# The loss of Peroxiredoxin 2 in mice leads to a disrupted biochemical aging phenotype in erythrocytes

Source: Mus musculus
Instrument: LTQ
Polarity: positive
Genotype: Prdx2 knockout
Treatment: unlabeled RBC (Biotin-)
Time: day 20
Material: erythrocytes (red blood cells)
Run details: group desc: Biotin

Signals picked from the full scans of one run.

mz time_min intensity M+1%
826.5 5.47 1.3e5 -
825.5 5.47 1.0e5 -
307.0 5.48 1.4e6 22
329.2 5.48 5.3e5 -
365.8 5.48 4.2e5 -
370.1 5.48 2.2e5 -
828.7 5.48 1.7e5 48
418.6 5.48 1.5e5 -
411.2 5.48 1.3e5 -
322.3 5.48 1.1e5 -
470.1 5.48 8.9e5 24
475.3 5.48 1.6e5 41
504.2 5.49 1.4e5 -
450.1 5.50 1.0e5 46
505.2 5.50 1.0e5 50
302.0 5.50 1.4e5 -
320.0 5.50 1.0e5 -
496.3 5.51 3.7e5 34
811.0 5.51 3.2e5 -
805.0 5.51 2.2e5 -
427.3 5.51 1.8e5 -
411.5 5.51 1.8e5 41
826.8 5.51 1.5e5 -
824.7 5.51 1.5e5 -
825.8 5.51 1.5e5 -
805.7 5.51 1.4e5 -
518.3 5.51 1.3e5 -
428.1 5.52 9.6e5 28
102.2 5.52 5.2e5 -
454.0 5.52 3.3e5 30
420.2 5.52 2.1e5 39
425.3 5.52 1.8e5 -
477.5 5.52 1.4e5 -
361.4 5.52 1.3e5 -
472.2 5.52 1.3e5 -
433.3 5.52 2.4e5 -
130.2 5.52 1.2e5 16
362.0 5.53 3.6e5 27
160.9 5.53 1.2e5 -
434.4 5.53 1.2e5 -
480.2 5.54 5.9e5 18
522.3 5.54 4.2e5 23
367.2 5.54 1.4e5 -
345.1 5.54 1.2e5 -
722.2 5.54 1.2e5 62
648.4 5.54 1.0e5 42
530.2 5.54 9.4e5 33
544.3 5.54 4.7e5 -
680.0 5.54 3.6e5 -
417.3 5.54 3.3e5 38
681.2 5.54 3.3e5 60
663.4 5.54 2.5e5 39
812.1 5.54 2.4e5 42
552.3 5.54 1.9e5 -
332.1 5.54 1.7e5 36
502.3 5.54 1.3e5 -
685.5 5.54 1.2e5 46
846.5 5.54 1.0e5 57
804.6 5.54 9.9e4 -
834.7 5.54 9.6e4 85
518.3 5.55 1.1e6 32
756.4 5.55 6.0e5 39
469.4 5.55 2.7e5 -
356.2 5.55 1.8e5 34
391.1 5.55 1.5e5 36
243.3 5.55 1.3e5 -
411.2 5.55 1.2e5 -
816.6 5.55 1.2e5 42
687.6 5.55 1.1e5 -
832.4 5.55 1.1e5 45
766.3 5.55 9.5e4 -
768.5 5.55 9.4e4 48
496.4 5.55 9.6e5 31
340.2 5.55 1.3e5 -
464.1 5.56 5.6e5 30
336.2 5.56 1.0e5 -
380.2 5.56 9.3e4 -
447.3 5.57 6.1e5 30
484.1 5.57 1.4e5 26
665.4 5.57 1.0e5 -
442.1 5.57 3.0e6 27
425.2 5.57 1.5e5 -
522.3 5.58 1.6e5 34
270.3 5.58 1.3e5 -
346.1 5.58 1.3e5 34
734.5 5.61 1.4e6 39
706.5 5.61 1.4e5 33
806.5 5.61 2.1e5 47
704.4 5.61 1.6e5 42
725.6 5.61 1.2e5 -
461.4 5.63 1.7e6 30
439.2 5.63 9.0e5 27
703.4 5.63 4.3e5 -
899.8 5.63 1.1e5 -
456.2 5.64 1.3e7 26
898.4 5.64 4.0e5 -
498.0 5.64 3.2e5 28
897.5 5.64 2.7e5 -
896.7 5.64 1.3e5 -
892.8 5.64 1.1e5 -
764.2 5.65 1.4e5 48
752.4 5.65 1.3e5 48
733.9 5.66 9.7e4 -
330.1 5.67 2.2e5 32
419.1 5.68 1.8e5 33
681.5 5.68 1.6e5 -
682.0 5.68 2.1e5 51
781.8 5.69 2.8e5 -
563.4 5.69 2.5e5 34
755.9 5.69 2.2e5 -
687.6 5.70 2.1e5 47
758.5 5.70 9.8e4 -
453.2 5.70 1.5e5 -
711.6 5.70 1.1e5 43
470.1 5.71 2.5e6 26
782.5 5.71 1.6e6 -
475.4 5.71 5.2e5 33
754.5 5.71 3.2e5 -
732.5 5.71 1.5e5 52
789.7 5.72 1.0e5 -
760.5 5.73 9.7e5 46
790.3 5.73 6.0e5 50
783.5 5.73 6.0e5 30
794.4 5.73 1.5e5 48
524.4 5.73 1.2e5 38
546.5 5.73 1.1e5 -
548.1 5.74 3.6e5 -
811.1 5.74 2.5e5 -
417.4 5.74 1.4e5 -
426.1 5.74 9.4e4 -
440.1 5.77 3.6e5 32
411.2 5.77 9.4e4 -
840.2 5.78 1.1e5 36
439.5 5.78 9.7e4 -
804.5 5.78 2.9e5 54
370.0 5.78 2.4e5 26
484.1 5.80 2.1e6 29
489.4 5.80 3.1e5 31
526.0 5.80 1.1e5 37
740.3 5.82 3.4e5 50
394.4 5.83 1.1e5 -
370.1 5.84 4.4e5 25
411.8 5.84 9.2e4 -
810.5 5.86 7.0e5 50
832.5 5.86 4.7e5 65
831.9 5.86 2.0e5 -
786.6 5.86 1.0e5 -
809.7 5.87 2.9e5 -
830.6 5.87 1.1e5 -
808.4 5.88 2.4e5 -
180.9 5.88 1.4e5 -
830.5 5.88 1.2e5 -
802.9 5.89 6.3e5 69
768.3 5.89 1.9e5 -
405.9 5.89 1.1e5 -
391.0 5.90 3.0e6 25
797.4 5.90 2.7e6 -
798.8 5.90 6.8e5 27
450.0 5.90 6.5e5 34
413.3 5.90 4.4e5 31
407.8 5.90 3.1e5 29
795.8 5.90 2.5e5 -
498.2 5.90 2.5e5 35
802.4 5.90 2.0e5 -
406.4 5.91 1.7e5 -
407.3 5.91 1.6e5 -
766.3 5.93 6.7e5 46
388.0 5.93 1.2e5 37
758.5 5.95 1.5e6 44
780.5 5.96 3.1e5 48
426.2 5.98 1.3e5 -
453.9 5.99 1.1e6 -
417.3 5.99 1.1e6 30
800.5 5.99 1.7e5 -
495.3 5.99 1.5e5 -
811.0 5.99 1.0e7 52
762.5 5.99 3.6e5 67
408.3 5.99 1.6e5 -
801.0 5.99 1.4e5 -
803.2 6.00 2.0e6 -
410.2 6.00 6.6e5 -
409.3 6.00 4.2e5 -
748.3 6.00 2.7e5 49
794.3 6.00 1.1e5 30
821.6 6.00 9.5e4 -
805.9 6.01 3.6e7 28
395.1 6.01 3.5e7 24
411.2 6.01 2.6e6 -
453.3 6.01 3.1e5 -
801.6 6.01 2.3e5 -
624.5 6.01 1.3e5 -
411.5 6.02 3.5e6 -
810.2 6.02 2.8e6 -
786.5 6.02 1.2e6 63
802.1 6.02 5.2e5 -
455.0 6.02 3.5e5 -
784.5 6.02 3.2e5 -
826.4 6.02 2.9e5 -
495.8 6.02 1.6e5 24
792.2 6.02 9.3e4 -
825.9 6.02 2.4e5 -
826.8 6.04 7.2e5 17
828.3 6.04 1.5e5 -
840.0 6.04 1.1e5 -
830.3 6.04 1.1e5 -
808.5 6.04 1.7e5 -
160.9 6.06 1.9e5 -
785.8 6.06 3.2e5 -
742.3 6.07 1.5e5 35
818.5 6.09 1.0e5 -
409.1 6.10 5.9e5 43
177.0 6.10 3.4e5 -
408.5 6.10 2.0e5 -
820.9 6.10 1.2e5 -
328.7 6.10 9.3e4 -
820.3 6.11 1.0e5 -
359.3 6.12 2.9e5 26
206.7 6.12 2.6e5 -
824.5 6.12 1.4e5 70
810.5 6.12 1.1e5 -
827.1 6.12 1.0e5 -
398.1 6.12 9.4e4 -
801.5 6.13 1.2e5 -
174.9 6.14 5.2e5 -
204.6 6.14 4.5e5 -
207.9 6.14 1.2e5 -
172.9 6.15 8.4e5 -
483.8 6.15 2.4e5 27
176.0 6.15 1.2e5 -
526.1 6.15 1.1e5 -
789.4 6.15 1.1e5 35
484.2 6.15 1.1e5 -
411.9 6.17 4.2e5 -
101.2 6.17 1.1e5 -
302.7 6.17 9.5e4 -
418.5 6.17 1.2e5 -
180.7 6.18 1.6e6 -
148.9 6.18 7.6e5 -
194.7 6.18 4.4e5 -
411.0 6.19 2.0e5 -
206.0 6.20 1.3e5 -
174.2 6.20 1.1e5 -
784.5 6.21 2.1e5 55
724.3 6.21 1.7e5 43
666.2 6.21 1.5e5 30
832.9 6.21 1.1e5 65
155.1 6.23 9.6e4 -
423.0 6.23 5.2e5 32
856.5 6.23 1.3e5 -
186.9 6.23 1.0e5 -
180.1 6.24 4.1e5 -
825.5 6.24 1.3e5 -
434.5 6.24 1.2e5 -
422.3 6.24 1.0e5 -
419.0 6.25 1.8e6 28
853.5 6.25 4.6e5 68
829.6 6.25 3.8e5 -
852.7 6.25 3.4e5 -
198.9 6.25 3.3e5 -
828.5 6.25 2.9e5 -
355.2 6.25 2.0e5 22
208.7 6.25 1.8e5 -
391.0 6.25 1.8e5 37
857.2 6.25 1.7e5 -
434.2 6.25 1.6e5 -
441.3 6.25 1.4e5 35
433.2 6.25 9.3e4 -
829.3 6.25 4.1e5 47
852.2 6.26 1.9e5 -
828.0 6.26 1.1e5 -
411.5 6.27 3.1e5 -
764.3 6.27 1.7e5 49
200.8 6.27 1.6e5 -
435.5 6.27 4.3e5 -
102.2 6.27 4.0e5 -
196.8 6.27 2.4e5 -
811.0 6.27 2.0e5 -
805.2 6.27 1.6e5 -
826.5 6.27 1.1e5 -
164.9 6.28 5.3e5 21
163.0 6.29 9.8e4 -
198.0 6.31 1.6e5 -
229.1 6.31 1.1e5 23
167.0 6.33 1.7e5 -
172.1 6.33 1.1e5 -
164.0 6.38 2.2e5 -
394.4 6.39 1.6e5 -
193.9 6.39 1.1e5 -
195.7 6.40 1.2e6 -
151.1 6.41 2.5e5 -
168.1 6.45 1.2e5 -
135.1 6.46 2.4e5 -
123.1 6.46 1.5e5 -
147.1 6.46 1.3e5 -
152.1 6.46 1.2e5 -
150.1 6.46 1.0e5 -
394.4 6.54 1.0e5 -
209.8 6.56 2.1e5 -
182.0 6.57 1.4e5 -
148.1 6.73 1.2e5 -
